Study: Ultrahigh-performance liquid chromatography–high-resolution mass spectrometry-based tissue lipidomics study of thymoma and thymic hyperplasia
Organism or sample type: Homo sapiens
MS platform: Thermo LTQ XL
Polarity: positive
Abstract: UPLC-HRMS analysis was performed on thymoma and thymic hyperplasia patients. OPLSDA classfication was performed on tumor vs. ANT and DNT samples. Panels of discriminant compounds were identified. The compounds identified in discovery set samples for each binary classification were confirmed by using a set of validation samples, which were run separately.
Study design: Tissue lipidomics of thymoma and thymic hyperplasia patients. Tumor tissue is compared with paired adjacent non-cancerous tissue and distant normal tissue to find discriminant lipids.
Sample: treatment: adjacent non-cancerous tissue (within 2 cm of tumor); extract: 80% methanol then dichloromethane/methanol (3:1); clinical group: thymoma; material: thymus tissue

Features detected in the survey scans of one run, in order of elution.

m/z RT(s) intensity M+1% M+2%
832.632 83 9.5e3 - -
308.294 83 6.5e3 - -
546.435 83 6.2e3 - -
617.177 83 5.1e3 - -
690.468 84 8.6e3 - -
316.309 85 7.7e3 - -
813.569 85 7.1e3 88 -
425.303 85 7.0e3 - -
646.405 85 6.8e3 - -
890.573 85 6.1e3 - -
788.605 86 1.0e4 31 -
558.435 87 2.1e4 21 -
656.224 87 2.0e4 42 32
510.389 88 1.3e4 30 -
769.543 88 9.5e3 98 -
426.465 89 1.9e4 17 -
461.271 89 1.6e4 - -
744.580 89 7.3e3 52 -
273.253 89 6.7e3 - -
466.327 91 2.5e4 17 -
747.531 91 1.3e4 68 -
429.403 91 1.2e4 - -
700.554 91 9.0e3 40 -
410.471 91 8.6e3 - -
186.043 92 5.1e4 - -
526.444 92 7.9e3 - -
172.133 93 1.0e4 - -
409.329 93 7.9e3 - -
623.605 93 5.8e3 40 -
704.483 93 5.0e3 - -
725.519 94 1.7e4 60 -
656.528 94 8.7e3 32 -
874.577 94 8.1e3 - -
876.593 94 5.5e3 - -
714.467 94 4.9e3 - -
636.421 95 8.4e3 32 -
436.341 96 3.4e4 - -
125.986 96 1.9e4 - -
834.583 96 1.8e4 60 -
703.505 96 1.7e4 70 -
490.387 96 7.5e3 - -
681.492 97 2.3e4 75 -
858.582 97 9.4e3 - -
407.340 97 8.6e3 - -
612.502 97 8.6e3 - -
143.154 99 1.4e4 - -
324.216 99 1.2e4 18 -
659.480 100 3.5e4 50 -
141.113 100 7.3e3 - -
637.467 102 3.2e4 56 -
459.414 102 1.2e4 20 -
794.551 102 6.1e3 55 -
167.012 103 6.0e4 - -
568.476 103 6.7e3 - -
788.542 104 6.8e4 35 -
441.335 104 4.7e4 8 -
425.304 104 4.2e4 16 -
423.324 104 3.4e4 20 -
458.361 104 1.6e4 23 -
500.465 104 8.3e3 - -
450.377 104 6.6e3 - -
615.453 105 2.4e4 64 -
540.424 105 1.9e4 21 -
447.324 105 1.1e4 - -
355.331 105 7.1e3 - -
442.337 105 6.1e3 - -
329.352 105 6.0e3 - -
790.558 106 5.3e4 37 -
512.393 106 9.3e3 - -
565.564 106 9.2e3 35 -
850.614 106 7.6e3 - -
460.319 106 6.5e3 - -
122.096 106 5.8e3 - -
524.449 106 5.3e3 - -
536.369 107 2.5e4 27 -
401.340 107 9.2e3 - -
510.353 107 7.2e3 - -
802.519 107 6.5e3 - -
301.321 108 2.6e4 14 -
332.292 108 1.4e4 - -
591.580 108 1.0e4 30 -
196.852 108 7.4e3 - -
394.261 108 7.1e3 - -
552.400 108 5.6e3 - -
654.579 109 1.1e4 50 -
816.572 109 1.0e4 56 -
486.335 109 7.4e3 40 -
1168.847 109 5.1e3 74 -
355.367 110 4.0e4 14 -
832.566 110 1.1e4 45 -
1124.821 110 6.6e3 64 -
473.340 110 5.9e3 - -
556.170 110 5.2e3 - -
522.202 111 4.2e4 25 13
571.427 111 1.7e4 61 -
680.595 111 1.4e4 42 -
272.222 113 2.1e4 - -
550.233 113 5.3e3 - -
459.414 115 6.5e4 15 -
549.414 115 1.9e4 55 -
130.086 115 1.5e4 - -
256.227 115 9.6e3 - -
562.384 115 7.2e3 - -
484.398 116 1.2e4 - -
1080.795 116 6.8e3 72 -
336.325 117 2.1e4 17 -
527.401 117 1.7e4 72 -
645.627 117 7.0e3 40 -
424.486 117 6.4e3 - -
1036.767 118 1.1e4 50 25
497.264 118 5.9e3 - -
430.281 119 8.6e3 - -
860.598 119 7.0e3 40 -
416.371 119 6.7e3 - -
367.334 119 5.6e3 - -
490.338 119 5.6e3 - -
388.341 119 5.2e3 - -
814.557 120 2.1e4 45 -
747.589 120 1.8e4 40 -
443.266 120 1.4e4 24 -
381.296 120 1.0e4 - -
763.562 120 1.0e4 41 -
196.855 120 7.0e3 - -
475.282 120 6.4e3 - -
801.574 120 5.9e3 - -
376.341 121 3.0e4 15 -
372.292 121 8.9e3 - -
146.165 121 5.8e3 - -
429.278 122 6.9e4 - -
489.335 122 3.6e4 - -
742.634 122 2.9e4 43 8
563.257 122 1.3e4 26 -
992.742 122 1.1e4 52 29
505.388 122 1.1e4 72 -
142.026 122 8.3e3 - -
769.669 123 1.4e4 - -
413.303 123 6.4e3 - -
187.126 123 5.3e3 - -
856.567 124 1.7e4 45 -
483.375 124 9.1e3 52 -
948.716 125 1.4e4 54 -
540.424 125 7.6e3 - -
713.543 125 5.3e3 63 -
524.429 126 8.7e3 - -
355.331 126 6.0e3 - -
196.855 126 5.7e3 - -
479.371 126 5.4e3 - -
492.402 126 5.1e3 - -
194.060 128 5.1e3 - -
460.268 129 1.7e4 - -
904.690 129 1.4e4 53 -
818.588 131 8.2e3 46 -
506.418 131 7.0e3 37 -
860.664 133 1.8e4 44 -
184.073 138 1.4e4 - -
566.173 138 5.9e3 - -
538.143 139 1.6e4 22 -
816.637 139 1.4e4 41 -
151.096 139 7.2e3 - -
382.286 142 2.4e4 13 -
504.357 142 5.8e3 - -
772.612 143 1.7e4 36 -
814.520 143 5.6e3 - -
702.211 144 1.6e4 44 28
195.122 144 1.3e4 - -
738.548 144 8.0e3 - -
196.852 144 6.1e3 - -
730.242 146 1.4e4 40 34
141.113 147 9.0e3 - -
662.585 149 3.0e4 31 -
728.586 150 1.2e4 41 -
670.523 151 6.6e3 - -
132.138 152 6.4e3 - -
684.559 156 1.5e4 32 -
420.359 157 1.3e4 - -
438.501 157 8.8e3 29 -
788.541 158 1.4e4 50 -
445.366 160 1.0e4 27 -
196.154 160 5.9e3 - -
240.268 161 1.3e4 - -
144.101 161 9.7e3 - -
528.496 161 7.6e3 - -
527.418 161 5.6e3 - -
506.418 161 5.5e3 - -
640.534 163 1.4e4 36 -
241.252 163 7.0e3 - -
283.299 163 6.6e3 - -
112.075 163 5.6e3 - -
324.216 164 2.0e4 15 -
104.070 164 1.9e4 - -
516.424 164 1.3e4 23 -
696.538 164 6.6e3 50 -
429.404 166 3.5e4 - -
110.059 166 1.2e4 - -
381.278 168 2.7e4 - -
382.285 168 2.3e4 20 -
684.539 168 9.7e3 35 -
772.547 172 6.4e4 31 -
596.507 172 1.1e4 35 -
475.355 174 5.3e3 - -
588.288 175 5.9e3 - -
500.423 175 5.0e3 - -
649.659 176 6.1e4 35 7
312.326 176 2.2e4 - -
514.366 177 1.5e4 24 -
552.481 177 8.8e3 - -
816.573 178 3.5e4 - -
427.355 178 9.0e3 - -
304.299 178 7.8e3 - -
407.350 179 8.8e3 - -
446.374 179 7.4e3 - -
798.562 181 1.8e4 54 -
117.138 183 2.7e4 - -
818.589 183 2.5e4 41 11
429.335 183 8.6e3 24 -
134.986 184 8.7e3 - -
508.455 184 6.0e3 - -
774.563 185 6.7e4 31 7
474.393 185 2.6e4 22 -
125.107 186 2.3e4 - -
102.128 187 5.1e3 - -
710.554 191 7.1e3 - -
800.577 192 1.1e4 - -
642.434 192 5.0e3 - -
670.466 193 1.9e4 36 -
212.149 193 6.3e3 - -
816.573 196 4.4e4 42 -
698.496 197 8.6e3 48 -
772.547 199 3.7e4 38 6
536.501 200 1.5e4 31 -
544.455 203 4.0e4 22 -
434.374 203 3.9e4 16 -
776.577 204 6.9e3 58 -
452.517 204 6.8e3 - -
509.322 204 5.3e3 - -
517.441 204 5.2e3 - -
493.348 205 1.4e4 38 -
196.855 205 6.0e3 - -
516.445 206 1.1e4 33 -
431.350 211 6.7e3 - -
476.408 211 5.2e3 - -
210.196 212 8.5e3 - -
798.562 213 2.1e4 49 -
462.393 214 2.2e4 28 -
417.335 214 5.1e3 - -
842.587 215 6.9e3 - -
774.525 215 5.1e3 42 -
508.434 217 1.7e4 21 -
612.161 218 1.9e4 34 21
640.192 219 6.0e3 45 -
138.054 220 6.1e3 - -
536.486 220 5.8e3 - -
638.585 221 2.4e4 38 -
552.195 221 5.2e3 - -
184.180 225 4.0e4 - -
664.601 225 2.9e4 44 -
157.133 225 2.0e4 - -
114.091 225 1.8e4 - -
185.164 225 1.7e4 - -
556.528 226 1.8e4 27 -
116.106 228 3.0e4 - -
143.154 229 2.1e4 - -
130.158 233 2.2e4 - -
182.165 233 1.5e4 - -
430.407 233 1.1e4 - -
156.149 233 9.9e3 - -
114.110 233 8.6e3 - -
126.054 233 6.2e3 - -
696.575 233 5.2e3 - -
109.075 234 5.5e3 - -
139.122 235 4.8e4 4 -
694.559 235 6.5e3 39 -
240.180 236 8.7e3 - -
167.154 236 8.2e3 - -
141.138 237 2.9e4 - -
358.367 237 1.9e4 - -
530.345 237 1.4e4 - -
159.149 237 1.1e4 - -
670.467 240 5.2e4 36 5
100.111 240 2.2e4 - -
668.544 240 1.4e4 39 -
429.404 241 6.4e4 - -
726.528 241 6.4e3 69 -
678.564 242 6.3e3 40 -
776.578 243 1.9e4 40 22
168.123 244 7.5e3 - -
776.229 244 6.5e3 57 52
774.562 245 2.9e4 - -
798.562 245 2.5e4 40 -
448.389 248 6.8e4 18 -
279.159 250 6.1e4 - -
893.756 250 1.4e4 69 27
775.564 250 1.3e4 - -
469.364 250 9.5e3 25 -
530.439 250 9.0e3 - -
283.018 250 7.9e3 - -
915.738 250 7.6e3 55 -
488.392 250 7.4e3 - -
817.575 251 6.6e3 - -
466.533 253 6.6e3 - -
816.572 254 1.2e4 - -
453.332 255 1.4e4 27 -
464.408 255 9.6e3 35 -
545.465 255 8.0e3 39 -
502.423 255 6.1e3 - -
878.720 255 6.0e3 45 -
906.752 256 3.3e4 67 16
532.470 256 9.6e3 38 -
492.402 256 8.5e3 - -
541.434 256 7.9e3 37 -
477.396 256 5.8e3 - -
560.408 257 5.6e3 - -
125.070 257 5.0e3 - -
431.336 258 9.0e3 - -
184.169 259 8.4e3 - -
419.350 262 6.8e3 - -
942.847 263 6.2e3 87 -
512.533 264 1.2e4 - -
719.567 264 7.6e3 31 -
784.582 264 5.6e3 - -
528.533 265 1.6e4 23 -
513.523 265 8.8e3 - -
470.419 265 5.4e3 - -
128.127 265 5.2e3 - -
196.856 266 7.4e3 - -
824.577 267 1.7e4 39 -
512.483 268 1.7e4 - -
512.558 268 6.2e3 - -
512.518 269 2.0e4 31 -
826.594 270 4.1e4 - -
796.546 272 5.2e3 53 -
798.562 273 1.0e4 61 -
430.407 275 1.3e4 - -
804.550 277 6.3e3 66 -
820.627 277 5.7e3 52 -
385.349 277 5.4e3 - -
878.669 278 5.9e3 54 -
876.653 279 1.1e4 48 -
902.667 279 5.7e3 68 -
531.348 279 4.9e3 - -
698.496 281 1.2e4 32 -
758.529 281 8.1e3 48 -
808.625 281 6.7e3 - -
782.531 282 7.0e3 53 -
544.418 285 7.9e3 36 -
544.393 285 5.2e3 - -
800.578 286 5.3e4 37 -
521.379 288 3.3e4 22 -
537.354 288 9.5e3 37 -
385.345 288 7.5e3 27 -
726.527 288 5.2e3 - -
572.487 289 6.7e4 21 -
1014.812 289 5.9e3 54 -
544.474 290 2.2e4 31 11
544.437 290 1.9e4 35 -
544.424 290 8.5e3 55 -
545.477 290 7.9e3 - -
516.451 290 5.1e3 - -
544.510 290 5.0e3 - -
544.500 291 7.4e3 - -
196.855 291 6.6e3 - -
574.423 291 6.5e3 - -
480.548 292 6.9e3 - -
854.565 292 5.1e3 55 -
774.561 293 5.6e3 56 -
548.517 296 6.9e4 22 4
826.593 296 3.5e4 47 9
834.642 296 1.1e4 48 -
562.564 299 8.3e3 38 -
447.381 300 9.5e3 22 -
654.564 301 9.8e3 47 -
678.504 301 8.3e3 53 -
686.179 302 8.4e3 56 43
686.554 302 6.7e3 42 -
714.210 302 5.2e3 44 -
574.532 303 2.1e4 35 -
824.659 303 1.0e4 - -
680.580 304 1.1e4 42 -
652.549 305 2.1e4 39 -
584.559 306 2.3e4 39 -
776.577 306 9.3e3 41 -
196.855 306 5.8e3 - -
526.517 307 2.7e4 19 -
850.674 310 8.9e3 61 -
754.536 311 4.5e4 41 8
678.564 311 1.3e4 44 -
794.611 311 1.1e4 43 -
704.519 311 8.6e3 - -
822.643 312 4.1e4 48 6
594.483 312 6.3e3 - -
830.568 313 6.9e4 41 11
982.789 313 5.4e3 - -
824.576 314 5.4e3 - -
848.658 315 2.5e4 57 9
953.745 315 6.9e3 - -
137.045 318 6.9e3 - -
698.497 322 3.7e4 39 -
980.773 322 1.8e4 63 18
1006.788 323 1.6e4 54 28
1153.719 324 5.5e4 53 16
